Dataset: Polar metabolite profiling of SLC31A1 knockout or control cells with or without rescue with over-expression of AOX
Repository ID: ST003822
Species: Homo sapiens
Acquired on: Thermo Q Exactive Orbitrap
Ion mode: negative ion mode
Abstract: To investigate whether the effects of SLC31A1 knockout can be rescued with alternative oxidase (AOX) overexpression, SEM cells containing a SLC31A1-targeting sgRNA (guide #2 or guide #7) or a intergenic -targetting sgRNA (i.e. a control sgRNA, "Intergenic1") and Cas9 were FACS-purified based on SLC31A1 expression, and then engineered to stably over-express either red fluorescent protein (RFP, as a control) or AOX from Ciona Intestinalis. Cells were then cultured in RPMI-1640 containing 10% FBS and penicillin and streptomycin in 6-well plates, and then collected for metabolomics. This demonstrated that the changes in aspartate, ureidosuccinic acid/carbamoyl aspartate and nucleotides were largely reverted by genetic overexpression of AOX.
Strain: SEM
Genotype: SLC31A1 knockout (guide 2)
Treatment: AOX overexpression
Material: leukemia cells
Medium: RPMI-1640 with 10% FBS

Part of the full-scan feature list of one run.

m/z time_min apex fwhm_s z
430.931 3.17 7.8e5 40 -
426.878 3.17 6.2e5 13 -
426.999 3.17 5.6e5 10 -
414.920 3.17 1.6e5 21 -
274.984 3.17 8.0e5 22 -
123.009 3.17 6.6e5 7 -
80.965 3.17 4.9e5 68 -
229.954 3.17 4.4e5 21 -
367.972 3.17 3.5e5 23 -
293.953 3.17 2.3e5 10 -
268.047 3.17 2.1e5 10 -
148.946 3.17 1.8e5 19 -
194.007 3.17 1.3e5 9 -
340.954 3.20 9.4e5 27 -
520.964 3.20 9.0e5 16 -
396.999 3.20 6.1e5 23 -
426.962 3.20 5.1e5 19 -
212.965 3.20 4.2e5 16 -
155.963 3.20 3.8e5 18 -
124.003 3.20 2.1e5 54 -
221.022 3.20 2.0e5 3 -
431.934 3.22 1.2e5 18 -
151.964 3.22 7.9e5 31 -
230.947 3.22 7.7e5 22 -
190.970 3.22 4.2e5 15 -
133.051 3.22 2.6e5 15 -
155.976 3.22 2.4e5 16 -
138.002 3.22 2.4e5 9 -
295.964 3.22 2.3e5 12 -
157.962 3.22 2.2e5 6 -
261.959 3.25 8.9e5 24 -
87.885 3.25 4.8e5 6 -
231.955 3.25 2.3e5 3 -
127.972 3.27 7.9e5 9 -
149.994 3.27 4.5e5 68 -
384.944 3.27 4.5e5 15 -
127.004 3.27 3.4e5 10 -
85.030 3.27 2.6e5 48 -
168.046 3.29 5.8e5 7 -
197.481 3.32 8.4e5 6 -
73.029 3.32 8.1e5 9 -
167.988 3.32 7.3e5 9 -
619.961 3.32 5.6e5 3 -
150.986 3.32 4.1e5 25 -
153.989 3.34 1.0e6 10 -
120.009 3.34 5.6e5 72 -
258.034 3.36 4.1e5 6 -
138.991 3.37 1.0e6 6 -
130.023 3.37 8.5e5 12 -
112.987 3.37 7.3e5 13 -
241.974 3.37 7.2e5 8 -
123.056 3.37 5.6e5 9 -
257.864 3.37 5.4e5 4 -
128.964 3.39 1.0e6 30 -
154.994 3.42 8.6e5 13 -
153.007 3.42 5.1e5 28 -
278.997 3.42 4.5e5 4 -
99.009 3.44 1.5e6 21 -
263.975 3.44 7.2e5 3 -
399.967 3.46 3.4e5 6 -
261.974 3.47 1.5e6 6 -
170.958 3.47 1.2e6 37 -
234.970 3.49 1.3e6 3 -
294.961 3.52 1.3e6 15 -
87.996 3.52 1.2e6 7 -
339.961 3.52 6.1e5 7 -
88.106 3.52 5.9e5 6 -
138.991 3.54 1.5e6 6 -
291.957 3.54 1.4e6 37 -
228.008 3.54 1.3e6 16 -
340.955 3.54 7.4e5 7 -
302.015 3.54 6.4e5 6 -
263.974 3.54 5.1e5 9 -
396.022 3.56 1.0e6 10 -
293.968 3.57 1.3e6 52 -
241.974 3.57 1.0e6 7 -
220.019 3.57 9.3e5 20 -
156.002 3.57 8.8e5 7 -
823.917 3.59 1.6e6 19 -
215.988 3.59 1.2e6 13 -
76.748 3.59 9.6e5 6 -
310.978 3.59 7.6e5 4 -
139.030 3.62 9.5e5 7 -
262.984 3.64 1.5e6 13 -
154.994 3.64 1.6e6 24 -
168.046 3.64 1.3e6 12 -
185.961 3.64 1.2e6 13 -
198.015 3.64 1.1e6 12 -
176.984 3.67 1.5e6 9 -
173.007 3.67 1.1e6 6 -
87.996 3.69 1.3e6 6 -
150.990 3.69 1.2e6 16 -
258.999 3.72 1.5e6 12 -
228.997 3.72 8.9e5 3 -
273.962 3.73 6.2e5 13 -
302.015 3.76 8.3e5 9 -
259.964 3.76 1.6e6 9 -
194.011 3.76 1.5e6 97 -
141.985 3.76 1.4e6 19 -
154.047 3.76 9.3e5 6 -
